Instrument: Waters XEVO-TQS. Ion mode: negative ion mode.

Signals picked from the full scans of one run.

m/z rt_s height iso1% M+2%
232.159 489 1.7e6 - -
373.162 489 1.7e6 - -
550.904 491 1.9e6 - -
551.288 491 1.9e6 - -
509.941 491 1.7e6 - -
628.350 493 1.8e6 - -
186.843 493 1.8e6 - -
510.453 493 1.8e6 - -
140.823 493 1.2e6 - -
215.133 496 1.9e6 - -
551.096 498 1.8e6 - -
140.631 498 1.2e6 - -
374.506 500 1.0e6 - -
208.285 502 1.9e6 - -
628.030 502 1.8e6 - -
141.015 502 1.7e6 - -
61.649 502 9.3e5 - -
412.333 504 1.8e6 - -
96.724 504 1.8e6 - -
509.877 504 1.6e6 - -
688.259 506 1.2e6 - -
550.840 508 1.8e6 - -
210.589 508 1.6e6 - -
210.781 508 1.5e6 - -
262.625 508 1.5e6 - -
210.845 508 1.5e6 - -
295.204 510 1.9e6 - -
274.530 510 1.6e6 - -
510.005 512 1.9e6 - -
628.926 512 1.5e6 - -
170.650 512 1.2e6 - -
156.312 514 1.7e6 - -
170.970 514 1.6e6 - -
140.631 516 1.8e6 - -
313.765 516 1.6e6 - -
630.463 516 1.2e6 - -
263.201 518 1.8e6 - -
96.404 520 1.8e6 - -
232.159 522 1.3e6 - -
373.802 522 1.0e6 - -
432.367 524 1.7e6 - -
186.907 524 1.6e6 - -
510.453 524 1.6e6 - -
314.213 524 1.2e6 - -
263.137 526 1.7e6 - -
373.226 526 1.6e6 - -
156.312 526 1.6e6 - -
96.916 528 1.9e6 - -
186.459 528 1.4e6 - -
98.580 528 1.4e6 - -
551.544 528 1.4e6 - -
295.908 530 1.2e6 - -
288.483 532 1.6e6 - -
97.044 532 1.5e6 - -
552.376 532 1.3e6 - -
186.715 534 1.3e6 - -
141.143 534 1.3e6 - -
108.821 534 1.1e6 - -
170.906 536 1.8e6 - -
175.258 536 1.5e6 - -
140.951 538 1.5e6 - -
552.632 540 1.6e6 - -
262.433 540 1.4e6 - -
432.239 542 1.9e6 - -
509.301 542 1.8e6 - -
186.395 542 1.2e6 - -
373.162 544 1.4e6 - -
210.845 547 1.2e6 - -
98.644 549 1.8e6 - -
186.971 549 1.7e6 - -
254.944 549 1.6e6 - -
209.181 551 1.4e6 - -
628.158 553 1.7e6 - -
510.837 553 1.7e6 - -
552.312 553 1.7e6 - -
412.845 553 1.4e6 - -
170.458 553 1.2e6 - -
274.466 555 1.6e6 - -
96.404 555 1.4e6 - -
552.376 555 1.3e6 - -
170.714 557 1.8e6 - -
510.709 557 1.8e6 - -
97.172 557 1.8e6 - -
628.606 557 1.6e6 - -
628.990 557 1.2e6 - -
551.288 559 1.9e6 - -
510.069 559 1.9e6 - -
95.764 559 1.8e6 - -
274.594 559 1.5e6 - -
156.312 559 1.0e6 - -
96.532 561 1.4e6 - -
162.137 561 1.1e6 - -
288.803 563 1.8e6 - -
412.909 563 1.7e6 - -
262.433 563 1.4e6 - -
510.197 565 1.7e6 - -
210.845 567 1.7e6 - -
274.338 569 1.9e6 - -
628.670 569 1.7e6 - -
431.919 573 1.3e6 - -
432.815 575 1.8e6 - -
96.724 575 1.7e6 - -
412.781 575 1.7e6 - -
263.201 575 1.6e6 - -
550.776 577 1.8e6 - -
373.674 577 1.4e6 - -
313.893 579 1.5e6 - -
274.786 579 1.4e6 - -
373.802 579 1.3e6 - -
433.007 581 1.7e6 - -
288.291 581 1.7e6 - -
552.760 581 1.3e6 - -
274.850 583 1.7e6 - -
95.828 587 1.4e6 - -
